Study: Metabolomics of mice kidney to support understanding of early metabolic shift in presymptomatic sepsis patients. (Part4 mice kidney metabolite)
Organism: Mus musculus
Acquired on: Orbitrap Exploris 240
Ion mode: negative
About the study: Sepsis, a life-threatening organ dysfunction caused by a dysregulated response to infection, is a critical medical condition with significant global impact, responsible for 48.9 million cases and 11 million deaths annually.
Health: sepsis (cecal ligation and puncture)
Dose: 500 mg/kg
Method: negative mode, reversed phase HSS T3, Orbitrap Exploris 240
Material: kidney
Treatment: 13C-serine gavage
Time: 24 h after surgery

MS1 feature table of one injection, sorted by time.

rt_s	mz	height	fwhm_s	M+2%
383	317.126	1.3e5	3	-
383	408.063	1.1e5	3	-
383	398.034	9.2e4	3	-
383	407.207	8.0e4	3	-
383	259.130	5.2e4	3	-
383	434.226	4.9e4	4	-
383	195.874	4.1e4	11	-
383	327.135	1.2e5	3	-
383	260.104	9.8e4	3	-
383	331.141	9.8e4	3	-
383	149.887	8.5e4	65	-
383	92.920	6.8e4	88	-
384	478.181	7.0e4	4	-
384	948.955	6.3e4	3	-
384	401.204	6.3e4	3	-
384	449.252	5.5e4	3	-
385	274.120	1.9e5	3	-
385	619.273	1.0e5	3	-
385	344.219	8.3e4	4	-
385	304.130	1.9e5	3	-
385	300.193	1.4e5	3	-
385	414.186	9.1e4	3	-
385	396.021	8.5e4	3	-
385	699.405	8.4e4	3	-
385	336.170	8.1e4	4	-
385	334.177	6.5e4	5	-
385	112.989	5.8e4	3	-
385	273.146	5.3e4	3	-
385	446.121	5.2e4	3	-
386	175.061	8.1e4	3	-
386	556.260	7.3e4	3	-
386	346.198	7.2e4	5	-
386	371.230	4.6e4	3	-
386	515.233	4.5e4	4	-
387	100.934	3.1e5	8	-
387	134.061	1.1e5	2	-
387	460.191	9.9e4	4	-
387	360.177	6.0e4	2	-
387	277.976	5.8e4	2	-
387	428.044	5.6e4	3	-
387	382.175	4.7e4	5	-
387	358.981	3.2e5	3	-
387	321.007	2.8e5	3	-
387	213.964	1.8e5	3	-
387	278.125	1.5e5	3	-
387	379.990	1.0e5	3	-
387	390.019	9.4e4	3	-
387	323.004	8.8e4	3	-
387	158.082	7.4e4	3	-
387	438.073	6.4e4	3	-
387	765.932	4.8e4	3	-
388	332.125	1.8e5	3	-
388	346.112	7.6e4	3	-
388	375.046	5.3e4	3	-
388	445.029	4.5e4	3	-
389	314.209	1.2e5	3	-
389	534.293	8.4e4	3	-
389	390.134	6.2e4	3	-
389	378.065	3.2e5	3	-
389	586.270	1.6e5	3	-
389	368.036	1.4e5	3	-
389	380.062	1.1e5	3	-
389	357.214	8.6e4	3	-
389	311.159	8.1e4	3	-
389	343.096	6.2e4	3	-
389	476.169	4.3e4	3	-
390	332.165	9.7e4	5	-
390	860.494	4.6e4	3	-
391	406.050	2.6e5	3	-
391	396.021	2.0e5	3	-
391	375.120	1.6e5	3	-
391	644.305	8.7e4	3	-
391	271.166	8.6e4	3	-
391	385.993	7.3e4	3	-
391	456.294	6.9e4	4	-
391	387.989	5.9e4	3	-
391	499.239	3.0e5	4	-
391	525.276	1.5e5	2	-
391	421.223	1.3e5	4	34
391	614.316	1.2e5	3	-
391	318.110	7.4e4	3	-
391	307.130	7.3e4	3	-
391	478.181	7.1e4	4	-
391	448.242	6.7e4	4	-
391	476.050	6.5e4	3	-
391	257.049	5.0e4	3	-
391	743.911	5.0e4	3	-
391	431.251	4.9e4	9	-
391	446.158	4.2e4	4	-
392	388.005	3.0e5	3	59
392	377.133	2.5e5	3	-
392	331.128	1.9e5	3	-
392	363.065	1.7e5	3	-
392	353.036	1.0e5	3	-
392	365.065	9.9e4	3	-
392	399.115	9.5e4	3	-
392	364.188	8.7e4	4	-
392	406.067	8.4e4	3	-
392	421.040	7.7e4	3	-
392	362.057	7.3e4	3	-
392	379.109	7.0e4	3	-
392	396.038	6.6e4	3	-
392	649.393	6.6e4	3	-
392	431.053	6.2e4	3	-
392	411.011	5.7e4	3	-
393	655.416	1.5e5	3	-
393	295.112	1.4e5	3	-
393	188.093	1.3e5	3	-
393	599.274	1.2e5	3	-
393	598.234	1.0e5	3	-
393	358.198	9.7e4	3	-
393	785.898	8.6e4	3	-
393	489.236	7.1e4	2	-
393	634.811	6.2e4	3	-
393	520.218	5.2e4	3	-
393	385.246	1.9e5	5	-
393	529.250	1.1e5	3	-
393	457.192	5.4e4	3	-
393	145.051	4.4e4	3	-
394	343.199	2.0e5	3	-
394	780.916	7.9e4	3	-
394	403.199	4.5e4	5	-
395	444.197	1.9e5	3	-
395	599.197	1.9e5	2	-
395	447.074	1.0e5	3	-
395	416.144	6.4e4	3	-
395	521.181	8.5e4	3	-
395	531.209	8.3e4	3	-
395	430.181	7.6e4	4	-
396	311.159	2.9e5	3	-
396	343.096	2.8e5	3	-
396	458.212	2.5e5	5	-
396	372.099	1.7e5	3	-
396	342.088	1.6e5	3	-
396	588.398	1.4e5	3	-
396	379.146	1.4e5	3	-
396	345.096	1.4e5	3	-
396	386.099	1.4e5	3	-
396	333.068	1.3e5	3	-
396	401.071	1.3e5	3	-
396	456.081	1.2e5	3	-
396	785.445	1.2e5	3	-
396	411.083	1.0e5	3	-
396	359.140	9.4e4	3	-
396	384.099	9.1e4	3	-
396	391.043	9.1e4	3	-
396	244.169	8.7e4	3	-
396	332.060	8.5e4	4	-
396	376.070	8.2e4	3	-
396	479.071	6.3e4	3	-
396	279.148	6.3e4	3	-
396	599.244	4.9e4	2	-
396	489.027	4.5e4	3	-
397	286.177	2.7e5	3	-
397	444.226	1.6e5	3	-
397	380.196	1.6e5	4	32
397	415.220	1.1e5	3	-
397	414.186	1.1e5	3	-
397	448.170	8.0e4	3	-
397	390.224	7.4e4	3	-
397	334.177	6.9e4	5	-
397	380.182	6.4e4	4	-
397	446.052	6.4e4	3	-
397	328.149	6.0e4	3	-
397	370.154	5.7e4	3	-
397	400.170	5.6e4	3	-
397	272.161	5.6e4	2	-
397	371.266	2.5e5	3	-
397	118.993	1.6e5	60	-
397	530.187	9.6e4	3	-
397	387.225	7.8e4	4	-
397	380.230	7.1e4	3	-
397	793.408	5.5e4	2	-
397	423.202	5.4e4	9	-
398	705.408	2.4e5	3	39
398	192.067	2.0e5	3	-
398	783.424	2.0e5	3	-
398	333.113	1.8e5	3	-
398	732.427	1.7e5	2	-
398	407.206	1.7e5	3	-
398	669.431	1.4e5	3	-
398	715.436	1.3e5	3	-
398	501.218	1.2e5	3	-
398	434.226	8.7e4	3	-
398	417.235	8.6e4	3	-
398	447.105	7.3e4	3	-
398	409.203	5.7e4	3	-
399	259.130	2.8e5	5	-
399	375.131	1.7e5	3	-
399	489.124	1.7e5	3	-
399	421.137	1.6e5	3	-
399	373.123	1.4e5	3	-
399	357.214	9.7e4	3	-
399	371.230	8.8e4	5	-
399	728.414	7.1e4	3	-
399	421.209	6.7e4	3	-
399	229.119	4.1e4	3	-
399	474.171	2.0e5	3	-
399	159.066	1.1e5	3	-
399	446.158	5.8e4	3	-
399	471.207	5.4e4	5	-
400	316.188	2.2e5	3	-
400	326.209	1.4e5	3	-
400	428.201	1.3e5	3	-
400	357.178	1.1e5	3	-
400	314.209	1.1e5	5	-
400	241.119	1.0e5	3	-
400	360.214	9.6e4	5	-
400	350.185	9.3e4	5	-
400	514.325	9.0e4	3	-
400	598.272	8.2e4	3	-
400	545.276	6.5e4	3	-
400	279.084	6.1e4	3	-
400	542.244	5.7e4	4	-
401	399.273	2.1e5	3	-
401	456.283	1.4e5	3	-
401	344.182	1.2e5	3	-
401	373.188	6.8e4	3	-
401	515.234	5.6e4	11	-
401	433.257	4.2e4	5	-
401	368.036	3.1e5	3	65
401	311.159	2.9e5	3	-
401	343.096	2.7e5	3	-
401	342.088	1.8e5	3	-
401	333.068	1.7e5	3	-
401	379.146	1.6e5	3	-
401	345.096	1.4e5	3	-
401	386.099	1.4e5	3	-
401	411.084	1.1e5	3	-
401	401.071	1.0e5	3	-
401	359.140	9.7e4	2	-
401	456.081	9.6e4	3	-
401	540.263	9.3e4	2	-
401	376.070	8.2e4	2	-
401	279.148	8.2e4	2	-
401	558.387	7.5e4	3	-
401	391.042	6.8e4	3	-
401	489.027	6.6e4	3	-
401	414.167	6.4e4	2	-
401	347.092	4.7e4	3	-
402	261.125	2.9e5	3	-
402	409.092	1.4e5	3	-
402	487.109	1.3e5	3	-
402	358.198	1.3e5	3	-
402	572.256	1.2e5	3	-
402	373.115	9.5e4	3	-
402	458.262	8.2e4	3	-
402	436.111	6.4e4	3	-
402	521.258	6.2e4	3	-
402	492.160	5.6e4	3	-
402	792.407	5.0e4	2	-
403	330.204	2.4e5	3	-
403	503.179	1.3e5	3	-
403	364.188	1.2e5	5	-
403	444.196	1.0e5	3	-
403	425.163	7.8e4	3	-
403	440.035	6.4e4	3	-
403	334.123	5.9e4	3	-
403	627.297	8.4e4	3	-
403	549.282	5.5e4	3	-
403	428.252	4.7e4	4	-
403	576.300	4.2e4	5	-
403	513.305	4.2e4	2	-
404	121.029	3.0e5	2	-
404	676.295	8.8e4	3	-
404	392.183	4.5e4	10	-
405	259.130	2.2e5	3	-
405	518.335	1.2e5	3	-
405	371.230	1.1e5	3	-
405	350.172	1.1e5	3	-
405	341.935	6.4e4	5	-
405	225.008	5.6e4	7	-
405	490.184	5.3e4	3	-
405	331.907	5.0e4	3	-
405	384.155	4.6e4	3	-
405	492.197	2.4e5	3	-
405	243.135	2.1e5	3	-
405	334.177	1.5e5	3	-
405	414.180	1.5e5	3	35
405	452.238	1.0e5	3	-
405	401.241	9.0e4	4	-
405	207.012	8.9e4	4	-
405	374.222	7.1e4	3	-
405	424.209	6.5e4	2	-
405	486.258	5.8e4	3	-
405	158.082	5.3e4	4	-
405	441.199	4.9e4	5	-
405	378.203	4.8e4	8	-
405	300.135	4.5e4	3	-
405	384.250	4.3e4	3	-
406	555.319	2.9e5	2	-
406	402.021	1.9e5	3	63
406	379.081	8.0e4	3	-
406	413.131	7.8e4	3	-
406	420.083	5.7e4	3	-
406	445.068	5.1e4	3	-
406	367.052	5.0e4	3	-
406	212.979	4.6e4	3	-
407	391.149	2.1e5	3	-
407	360.193	2.0e5	3	-
407	628.245	1.9e5	3	-
407	345.143	1.4e5	3	-
407	377.080	1.2e5	3	-
407	550.228	9.5e4	3	-
407	168.989	8.1e4	4	-
407	577.248	7.2e4	2	-
407	406.084	6.2e4	3	-
407	435.056	5.8e4	3	-
407	490.066	5.7e4	3	-
407	522.216	5.7e4	3	-
407	458.176	4.6e4	3	-
407	344.183	4.6e4	3	-
407	533.223	1.4e5	3	-
407	549.216	1.3e5	2	-
407	528.316	9.9e4	2	-
407	159.066	8.6e4	4	-
407	455.207	7.5e4	2	-
407	471.203	6.1e4	3	-
407	482.226	5.5e4	2	-
407	115.076	5.5e4	3	-
407	677.425	4.4e4	3	-
407	394.211	4.2e4	7	-
408	462.257	2.8e5	3	-
408	445.267	2.1e5	3	-
408	399.261	2.0e5	5	-
408	314.172	1.5e5	3	-
408	344.219	9.2e4	3	-
408	458.244	8.6e4	3	-
408	458.212	5.8e4	3	-
409	364.201	9.4e4	3	-
409	392.219	8.7e4	3	-
409	798.914	6.1e4	3	-
409	493.200	5.0e4	5	-
409	378.167	6.3e4	3	-
409	271.065	6.1e4	3	-
409	461.089	4.9e4	4	-
409	616.261	4.4e4	3	-
410	428.201	1.0e5	3	-
410	236.979	7.4e4	5	-
410	112.988	6.1e4	6	-
411	314.209	2.4e5	3	-
411	545.226	2.2e5	3	-
411	472.268	1.3e5	3	-
411	330.204	1.1e5	3	-
411	467.210	1.0e5	3	-
411	570.326	8.8e4	3	-
411	331.036	8.3e4	3	-
411	377.041	7.4e4	3	-
411	247.119	6.6e4	2	-
411	494.230	5.5e4	3	-
411	431.233	5.2e4	3	-
411	387.225	4.8e4	3	-
411	300.193	2.6e5	3	-
411	421.222	1.8e5	3	-
411	515.234	1.8e5	7	-
411	385.245	1.2e5	3	-
411	448.241	1.2e5	3	-
411	401.240	1.2e5	7	-
411	230.140	1.1e5	3	-
411	414.186	1.0e5	2	-
411	472.227	9.5e4	7	-
411	431.251	8.3e4	3	-
411	542.244	7.9e4	3	-
411	437.217	7.9e4	7	-
411	543.315	5.5e4	3	-
411	464.235	5.0e4	4	-
411	204.070	4.3e4	4	-
412	415.256	1.7e5	3	-
412	529.249	1.3e5	3	-
412	462.186	1.0e5	5	-
412	357.948	1.0e5	3	-
412	311.943	9.3e4	3	-
412	301.914	8.7e4	3	-
412	340.224	8.7e4	3	-
412	329.953	8.2e4	3	-
412	394.198	7.5e4	4	-
412	451.233	7.2e4	7	-
412	347.919	6.7e4	3	-
413	529.281	3.2e5	3	-
413	412.049	3.1e5	5	-
413	470.299	3.1e5	3	-
413	555.319	1.8e5	4	-
413	748.462	1.7e5	3	-
413	345.143	1.4e5	4	-
413	414.046	1.2e5	4	-
413	377.081	1.1e5	4	-
413	413.131	8.5e4	4	-
413	429.235	7.5e4	2	-
413	384.169	6.5e4	3	-
413	443.251	5.6e4	4	-
413	420.083	5.0e4	3	-
413	500.309	4.4e4	3	-
413	445.068	4.3e4	4	-
413	172.098	1.3e5	5	-
413	347.134	4.6e4	3	-
414	289.141	2.3e5	3	-
414	357.128	2.2e5	3	-
414	357.214	1.8e5	4	-
414	243.135	1.2e5	3	-
414	371.230	1.1e5	5	-
